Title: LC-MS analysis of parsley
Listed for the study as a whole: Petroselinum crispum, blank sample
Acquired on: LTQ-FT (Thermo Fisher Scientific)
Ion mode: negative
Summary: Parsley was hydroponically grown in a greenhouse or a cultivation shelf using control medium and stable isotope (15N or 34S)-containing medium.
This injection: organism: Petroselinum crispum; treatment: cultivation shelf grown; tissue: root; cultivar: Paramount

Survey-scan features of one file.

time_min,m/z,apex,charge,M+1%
14.54,436.939,2.3e5,1,14
14.54,779.054,2.0e5,1,30
14.54,569.135,1.9e5,1,25
14.54,154.998,1.7e5,1,7
14.71,428.970,1.6e5,1,13
14.83,391.015,7.5e5,1,15
15.01,191.019,1.4e6,1,7
15.01,383.046,3.8e5,1,13
15.09,533.135,5.5e5,1,21
15.09,628.991,1.1e5,1,24
15.09,627.984,1.1e5,-,-
15.16,421.002,3.7e5,1,14
15.16,613.027,1.4e5,1,22
15.34,763.117,1.3e5,1,29
15.49,253.093,1.9e5,1,11
15.85,387.114,2.4e5,1,14
15.92,475.130,4.9e5,1,18
17.56,470.151,3.8e5,1,19
17.56,257.078,3.1e5,1,11
19.97,385.135,2.7e5,1,16
20.11,453.099,2.7e5,-,-
20.16,191.019,1.2e6,1,7
20.16,383.046,4.3e5,1,13
20.16,511.104,1.9e5,1,17
20.16,395.046,1.5e5,-,-
20.20,627.984,1.2e5,-,-
20.26,421.002,1.2e5,1,15
20.72,469.153,2.4e5,-,-
20.84,611.144,2.0e5,1,25
21.04,723.255,2.4e6,1,32
21.04,383.119,1.3e6,1,15
21.04,767.245,6.4e5,1,31
21.10,512.162,3.9e5,1,19
21.20,468.172,5.2e6,1,19
21.20,336.130,4.0e5,1,14
21.20,257.078,2.8e5,1,12
21.25,253.093,2.8e5,1,11
21.30,198.988,1.3e5,-,-
21.36,539.125,1.2e6,1,22
21.64,339.129,6.5e5,1,14
21.74,385.135,2.7e6,1,16
22.22,526.177,1.2e5,1,22
22.67,457.156,3.1e5,1,20
23.62,415.145,4.8e5,1,16
23.68,487.166,2.6e5,1,20
24.64,477.124,2.2e5,1,20
24.72,479.091,5.9e5,1,21
24.72,536.112,3.7e5,1,23
24.85,817.261,4.2e5,1,34
24.85,375.106,1.5e5,1,12
24.90,385.134,1.3e7,1,16
24.90,339.129,3.2e6,1,14
24.90,725.271,8.9e5,1,28
24.90,455.140,5.6e5,1,20
24.90,402.125,3.3e5,1,13
24.90,468.172,2.1e5,1,15
24.90,457.156,1.6e5,1,19
24.90,473.152,1.2e5,1,25
25.07,635.240,1.1e5,1,28
25.19,737.270,1.8e5,1,31
25.34,397.135,7.6e5,1,16
25.40,423.261,1.4e5,1,19
25.92,479.091,5.7e5,1,20
25.92,385.135,3.5e5,1,16
25.92,339.129,1.6e5,1,12
26.10,536.112,5.1e5,-,-
26.19,397.135,7.7e5,1,16
26.27,477.124,3.8e5,1,20
26.91,461.130,1.1e5,1,18
27.27,455.140,2.8e5,1,19
27.59,469.119,1.0e6,1,20
27.59,425.130,1.6e5,1,18
27.59,347.098,1.5e5,1,16
27.59,939.247,1.1e5,1,42
27.66,823.271,3.5e5,1,37
27.77,647.240,5.0e5,1,30
27.77,809.291,2.1e5,1,36
27.81,455.140,1.9e5,1,21
28.08,471.171,5.2e5,1,18
28.08,423.060,2.9e5,1,18
28.13,399.150,4.7e6,1,17
28.13,353.145,1.0e6,1,16
28.13,469.119,5.1e5,1,18
28.13,416.141,3.6e5,1,16
28.13,823.271,3.4e5,1,35
28.13,482.187,1.5e5,1,14
28.33,347.098,2.7e5,1,17
28.55,479.140,2.1e5,1,21
28.55,677.249,1.2e5,1,27
28.61,727.230,3.9e5,1,32
28.61,614.293,2.9e5,1,33
28.65,587.182,3.1e6,1,24
28.65,293.088,3.9e5,-,-
28.65,249.098,3.7e5,1,11
28.65,295.103,1.5e5,1,11
28.79,423.060,1.7e5,1,21
29.07,587.182,2.2e6,1,24
29.12,727.230,4.8e5,1,33
29.12,647.240,2.6e5,1,28
29.12,479.140,2.1e5,1,22
29.16,399.151,1.5e5,1,15
29.28,513.182,1.7e5,1,23
29.28,366.203,1.3e5,1,20
29.76,477.124,6.1e5,1,22
29.76,650.229,2.8e5,1,32
29.92,437.214,2.7e5,1,19
29.92,218.103,2.7e5,1,10
30.14,431.119,4.0e5,1,19
30.28,433.099,1.3e5,1,20
30.37,475.145,2.6e5,1,23
30.46,563.125,1.2e5,1,26
30.66,411.150,8.8e5,-,-
30.94,375.093,6.8e5,1,17
30.94,329.087,3.9e5,1,14
30.94,659.182,3.4e5,1,30
30.94,741.244,2.7e5,1,33
30.94,412.154,1.6e5,-,-
30.94,461.130,1.5e5,-,-
30.94,823.307,1.1e5,-,-
31.01,473.187,1.6e5,1,20
31.24,483.135,2.7e5,1,22
31.24,533.150,1.6e5,1,24
31.57,445.134,1.5e5,-,-
31.65,563.125,3.2e5,1,24
31.79,485.006,1.2e5,1,19
32.05,393.176,1.5e5,1,20
32.05,391.160,1.1e5,1,16
32.30,501.124,1.8e5,1,26
32.47,423.150,3.4e5,1,19
33.08,467.050,1.8e5,1,19
33.17,507.135,4.0e5,1,22
33.17,461.130,1.8e5,1,20
33.27,477.161,2.4e5,1,23
33.27,431.155,1.9e5,1,20
33.33,591.192,2.2e5,1,29
33.68,407.172,1.4e5,1,21
33.68,383.101,1.2e5,-,-
33.74,527.234,1.1e5,1,25
33.81,414.104,1.2e6,1,19
34.00,611.161,1.1e5,-,-
34.04,519.136,4.8e5,1,25
34.04,443.192,1.4e5,1,21
34.08,860.245,2.0e5,1,41
34.14,445.134,1.9e6,1,21
34.14,891.275,5.0e5,1,43
34.19,813.302,1.8e5,1,38
34.27,413.166,4.8e5,1,18
34.27,367.161,1.2e5,1,15
34.34,565.177,8.3e5,1,26
34.41,727.208,1.6e5,-,-
34.41,417.140,1.2e5,1,19
34.52,663.213,8.0e5,1,31
34.69,599.161,3.3e5,1,29
34.82,299.077,5.9e5,1,14
34.82,727.207,2.4e5,1,36
34.82,323.134,1.9e5,1,13
34.82,623.219,1.3e5,1,24
34.88,417.103,1.1e6,1,19
34.88,717.186,1.4e5,1,31
34.93,593.209,1.2e5,1,26
35.13,665.228,2.5e6,1,31
35.13,561.146,1.1e5,1,21
35.25,713.229,1.3e5,1,38
35.50,293.124,2.1e5,1,12
35.50,673.290,1.2e5,1,30
35.57,663.213,7.4e5,1,31
35.57,425.166,7.4e5,1,18
35.57,379.161,1.7e5,1,17
35.57,461.166,1.4e5,1,24
35.91,515.234,1.6e5,1,23
36.03,457.135,6.4e5,1,22
36.03,483.208,6.0e5,-,-
36.10,809.307,1.1e5,1,42
36.15,325.093,4.4e5,1,17
36.15,371.098,3.7e5,1,18
36.15,651.191,2.5e5,1,32
36.15,609.146,2.0e5,1,30
36.15,677.192,1.4e5,1,34
36.22,484.211,1.4e5,-,-
36.22,735.233,1.1e5,1,32
36.29,749.213,2.3e5,1,33
36.29,663.214,2.3e5,1,30
36.29,293.124,1.1e5,1,11
36.53,583.203,1.4e5,1,29
36.61,685.161,2.4e5,1,32
36.61,639.156,1.2e5,1,30
36.82,593.150,9.8e5,1,29
36.82,751.228,6.1e5,1,33
36.82,603.192,1.1e5,1,25
37.10,507.208,4.8e5,1,24
37.16,519.171,2.3e5,1,26
37.29,447.150,2.1e6,1,21
37.29,401.145,6.3e5,1,19
37.29,749.213,3.8e5,1,40
37.29,763.248,3.2e5,1,36
37.29,464.140,1.3e5,1,23
37.29,530.187,1.1e5,-,-
37.41,517.156,4.4e5,1,24
37.64,459.150,3.2e5,1,22
37.64,361.096,3.1e5,1,17
37.64,509.223,2.1e5,1,23
37.64,515.140,2.1e5,1,25
37.64,559.166,1.2e5,1,26
37.71,583.202,1.7e6,1,29
37.71,695.146,1.5e5,1,29
37.78,771.198,3.7e5,1,36
37.84,741.245,6.7e5,1,32
37.96,547.166,3.3e5,1,24
37.96,799.229,1.4e5,1,41
38.04,361.150,1.5e5,1,15
38.04,611.161,1.2e5,-,-
38.12,421.136,2.0e5,-,-
38.12,725.156,2.0e5,1,34
38.20,503.177,5.2e5,1,27
38.20,551.176,4.1e5,1,27
38.20,511.239,1.3e5,1,23
38.48,501.161,3.5e5,1,24
38.57,377.181,2.7e5,1,20
38.64,431.192,2.4e5,1,21
38.64,371.098,1.7e5,1,16
38.92,531.135,5.8e5,1,23
38.92,507.208,3.7e5,1,23
38.97,695.146,2.8e5,1,36
39.04,509.223,1.3e5,1,23
39.04,517.156,1.2e5,1,20
39.27,725.156,1.2e5,1,34
39.33,505.192,1.1e5,1,21
39.39,695.218,2.3e6,1,36
39.49,513.125,1.2e5,1,23
39.54,781.239,1.7e5,1,34
39.60,509.224,3.1e5,1,25
39.60,503.177,1.8e5,1,23
39.66,565.177,5.4e5,1,24
39.66,519.172,5.3e5,1,23
39.66,569.208,2.1e5,-,-
39.66,635.165,1.1e5,-,-
39.73,553.192,4.8e6,1,29
39.73,627.156,7.1e5,1,28
39.73,581.151,6.3e5,1,29
39.73,1061.386,1.4e5,1,53
39.73,636.225,1.4e5,-,-
39.80,895.287,2.2e5,1,41
39.80,573.219,1.6e5,-,-
39.80,397.187,1.5e5,1,22
39.97,543.136,2.3e5,1,26
40.03,549.182,5.2e5,1,24
40.03,573.181,1.7e5,1,31
40.08,781.239,7.2e5,1,36
40.08,501.208,2.9e5,1,24
40.14,521.166,5.7e5,1,27
40.14,589.177,1.9e5,1,27
40.21,361.150,1.7e5,1,18
40.29,709.198,2.1e5,1,35
40.45,559.166,1.2e5,1,25
40.53,811.193,3.0e5,1,40
40.53,587.162,2.5e5,1,28
40.59,411.093,1.6e5,1,21
40.59,637.177,1.6e5,1,33
40.65,267.087,2.9e5,1,15
40.72,629.170,3.2e5,1,30
40.72,583.166,2.1e5,1,30
40.72,851.260,1.2e5,1,45
40.85,461.166,1.6e5,1,24
41.06,439.182,1.5e5,1,21
41.21,579.192,3.6e6,1,27
41.21,905.291,1.1e6,1,43
41.21,371.134,2.9e5,-,-
41.21,533.187,2.1e5,1,21
41.21,1067.380,1.4e5,-,-
41.21,662.229,1.2e5,-,-
41.28,371.098,1.3e6,1,17
41.28,743.203,3.3e5,1,33
41.33,569.224,4.2e5,1,41
41.33,523.218,1.8e5,1,30
41.33,653.172,1.4e5,1,32
41.33,895.323,1.4e5,-,-
41.40,633.166,4.0e5,1,32
41.40,511.239,2.4e5,1,24
41.40,861.265,1.2e5,-,-
41.45,507.208,5.0e5,1,24
41.51,535.166,5.7e5,1,23
41.51,489.161,4.4e5,1,22
41.51,281.067,2.9e5,1,13
41.51,771.235,2.3e5,1,35
41.58,525.162,3.8e5,1,26
41.65,493.192,2.3e5,1,23
41.65,447.150,1.3e5,1,21
41.72,523.203,2.5e5,1,24
41.72,469.135,2.4e5,1,23
41.80,505.192,1.3e5,1,24
41.88,781.219,6.3e5,1,38
41.88,597.182,6.2e5,1,31
41.88,325.093,3.0e5,1,16
41.88,419.192,3.0e5,1,19
41.88,417.176,2.8e5,1,22
41.88,743.276,1.5e5,1,33
41.88,835.359,1.2e5,1,43
41.88,589.177,1.2e5,1,25
42.00,581.187,2.8e5,1,29
42.00,531.171,2.2e5,1,25
42.00,567.135,2.2e5,1,24
42.00,471.151,1.5e5,1,25
42.00,521.130,1.5e5,1,24
42.00,595.166,1.1e5,1,31
42.12,607.129,6.1e5,1,30
42.32,553.192,1.6e5,1,30
42.44,511.239,9.1e5,1,24
42.44,539.140,7.0e5,1,26
42.44,493.135,3.1e5,1,25
42.44,465.233,1.5e5,1,24
42.49,729.223,3.4e5,1,32
42.55,507.208,3.8e5,1,24
42.55,543.172,1.9e5,1,26
42.61,725.193,3.3e5,1,32
42.61,771.197,1.7e5,1,37
42.70,385.114,2.6e5,1,18
42.77,587.198,2.5e5,1,27
42.77,387.094,2.0e5,1,17
42.77,591.192,1.4e5,1,27
42.85,589.177,4.8e5,1,27
42.85,1109.371,1.6e5,1,52
42.85,907.289,1.2e5,1,44
42.90,648.230,1.9e5,1,33
42.94,565.192,7.8e6,1,30
42.94,1085.388,1.1e6,1,61
42.94,582.183,1.6e5,1,29
42.94,625.308,1.1e5,1,31
42.98,1139.383,1.2e6,1,55
43.03,619.187,3.4e6,1,28
43.03,1239.382,2.9e5,1,51
43.03,575.198,1.7e5,1,28
43.03,413.145,1.3e5,1,20
43.12,803.239,1.4e5,1,42
43.12,421.081,1.3e5,1,18
43.18,639.155,1.4e5,-,-
43.40,519.171,1.1e5,1,22
43.44,741.187,4.9e5,1,36
43.44,695.177,1.3e5,1,37
43.44,689.244,1.3e5,1,33
43.48,619.187,3.7e6,1,29
43.48,573.182,1.1e5,1,22
43.53,1239.383,4.9e5,1,56
43.53,575.198,2.0e5,1,28
43.53,687.229,1.8e5,1,38
43.53,371.135,1.3e5,1,17
43.59,895.262,1.2e6,1,46
43.59,877.276,5.1e5,1,46
43.64,1107.349,2.5e5,1,59
43.64,535.181,1.2e5,1,28
43.64,631.176,1.1e5,1,38
43.69,811.258,2.2e5,1,42
43.69,683.209,1.8e5,1,36
43.69,581.186,1.4e5,1,28
43.75,739.292,5.5e5,1,37
43.75,509.224,4.0e5,1,24
43.81,669.204,4.7e5,1,33
43.87,551.141,2.8e6,1,30
43.87,275.067,2.3e6,1,14
43.87,945.276,3.3e5,1,49
43.87,203.082,3.3e5,1,13
43.87,809.240,3.1e5,1,43
43.87,579.171,2.5e5,1,27
44.06,567.135,7.7e5,1,27
44.20,675.176,2.8e5,1,33
44.50,595.297,1.1e5,-,-
44.56,451.124,5.7e5,1,24
44.56,497.130,3.2e5,1,24
44.56,629.171,2.3e5,1,28
44.71,607.166,3.6e5,1,29
44.71,541.156,1.4e5,1,23
44.78,561.181,2.0e5,1,25
44.85,693.130,3.7e5,1,31
44.85,433.171,3.1e5,1,21
44.85,387.166,2.0e5,1,20
44.85,863.321,1.4e5,1,34
44.85,431.155,1.3e5,1,23
44.93,409.117,1.7e5,1,19
44.93,843.256,1.1e5,-,-
44.98,1137.350,3.1e5,1,53
44.98,411.093,2.5e5,1,21
45.05,705.187,9.4e6,1,32
45.05,1411.383,4.5e5,1,67
45.05,413.145,3.7e5,1,21
45.05,1175.330,3.4e5,1,51
45.05,1117.289,2.6e5,1,58
45.05,659.183,1.2e5,1,37
45.11,469.135,5.9e5,1,24
45.17,811.192,3.5e5,1,35
45.17,509.224,2.8e5,1,27
45.17,575.139,1.4e5,1,31
45.17,453.140,1.1e5,1,23
45.35,579.208,7.2e5,1,32
45.35,605.187,1.5e5,-,-
45.35,1135.328,1.1e5,-,-
45.35,981.323,1.1e5,-,-
45.40,564.143,1.4e6,-,-
45.40,611.151,6.9e5,1,19
45.45,1409.356,6.0e5,2,122
45.45,697.161,3.0e5,1,38
45.45,1169.334,2.1e5,1,61
